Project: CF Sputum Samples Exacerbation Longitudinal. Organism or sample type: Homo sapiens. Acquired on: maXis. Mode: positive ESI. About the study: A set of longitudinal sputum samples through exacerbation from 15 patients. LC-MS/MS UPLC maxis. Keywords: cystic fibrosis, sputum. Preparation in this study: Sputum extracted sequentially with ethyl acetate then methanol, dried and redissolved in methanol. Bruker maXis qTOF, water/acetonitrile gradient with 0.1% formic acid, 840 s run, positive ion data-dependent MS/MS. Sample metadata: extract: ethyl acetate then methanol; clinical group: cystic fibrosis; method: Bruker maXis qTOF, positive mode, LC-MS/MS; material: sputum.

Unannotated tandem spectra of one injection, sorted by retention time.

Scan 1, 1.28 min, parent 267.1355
92.057/40
110.072/38
116.932/36
120.081/100
130.089/59
134.940/69
162.927/38
167.038/43
178.931/43
180.957/38
185.112/45
196.910/36
198.954/39
212.921/37
230.931/57
231.928/42
234.950/38
248.945/39

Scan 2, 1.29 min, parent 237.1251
103.055/43
116.932/22
119.074/33
119.958/22
120.082/100
130.977/24
137.094/25
166.031/25
167.927/23
181.080/22
197.022/26
198.941/37
200.930/45
201.945/23
202.963/29
212.920/50
216.946/25
218.942/43

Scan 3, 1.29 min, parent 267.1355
110.071/36
119.051/28
120.081/100
121.085/71
129.102/62
130.086/37
134.946/29
147.117/29
154.969/32
159.092/26
167.919/26
173.127/36
173.929/28
174.013/33
178.029/31
213.927/27
231.055/27
236.946/27

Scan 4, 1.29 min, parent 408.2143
127.087/100
155.083/79
213.127/59
215.099/36
225.119/46
226.119/45
269.120/41
269.937/36
271.129/39
275.144/36
297.789/43
307.899/38
310.180/44
350.854/42
353.674/43
366.991/42
370.880/57
387.186/36

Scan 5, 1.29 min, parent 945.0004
181.074/39
203.048/33
214.250/16
265.035/12
441.427/40
612.879/18
640.770/14
643.999/16
693.742/17
704.524/27
712.242/26
725.239/12
731.179/22
738.900/19
763.319/18
829.184/33
867.762/18
944.991/100

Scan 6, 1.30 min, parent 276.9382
110.070/51
134.017/20
134.944/44
136.076/100
139.056/21
146.998/21
165.053/20
175.076/22
183.915/32
195.917/22
197.100/20
198.929/28
199.072/25
212.922/75
236.952/20
239.074/23
240.930/23
249.966/24

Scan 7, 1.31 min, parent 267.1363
103.054/18
107.050/8
110.073/14
116.930/12
120.081/100
121.085/20
125.983/8
129.102/20
130.087/13
134.942/19
143.061/10
146.059/12
147.111/13
152.953/17
166.088/11
180.989/9
200.933/13
248.938/9

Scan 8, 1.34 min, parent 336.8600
115.088/18
120.082/53
131.081/28
133.064/29
177.103/100
178.108/39
179.061/18
180.000/19
228.143/18
242.905/19
243.050/24
244.133/25
251.074/28
251.917/19
296.914/21
316.186/31
323.954/19
330.923/19

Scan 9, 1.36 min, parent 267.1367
103.055/11
119.071/3
120.081/100
121.084/11
129.106/4
130.087/3
146.061/3
158.097/4
166.087/5
167.091/3
239.932/4

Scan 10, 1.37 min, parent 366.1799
110.072/70
111.073/24
155.079/23
156.076/24
164.122/17
176.084/51
210.148/17
213.124/17
218.045/17
221.105/100
249.100/47
278.964/18
281.960/25
301.911/19
306.869/17
308.909/26
320.389/19
323.877/22

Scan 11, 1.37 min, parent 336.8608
120.084/38
147.080/45
159.082/23
164.083/20
177.102/43
213.921/21
222.081/20
223.052/20
227.941/20
244.132/100
245.140/31
264.931/20
279.065/22
290.900/46
312.906/31
314.379/22
315.180/27
316.921/21

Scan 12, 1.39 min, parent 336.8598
98.062/28
112.090/45
129.104/63
211.116/43
234.084/30
244.130/100
258.902/38
260.904/44
263.883/48
276.886/59
278.117/26
282.120/29
283.182/41
296.921/37
315.180/67
316.182/43
330.931/26
332.924/27
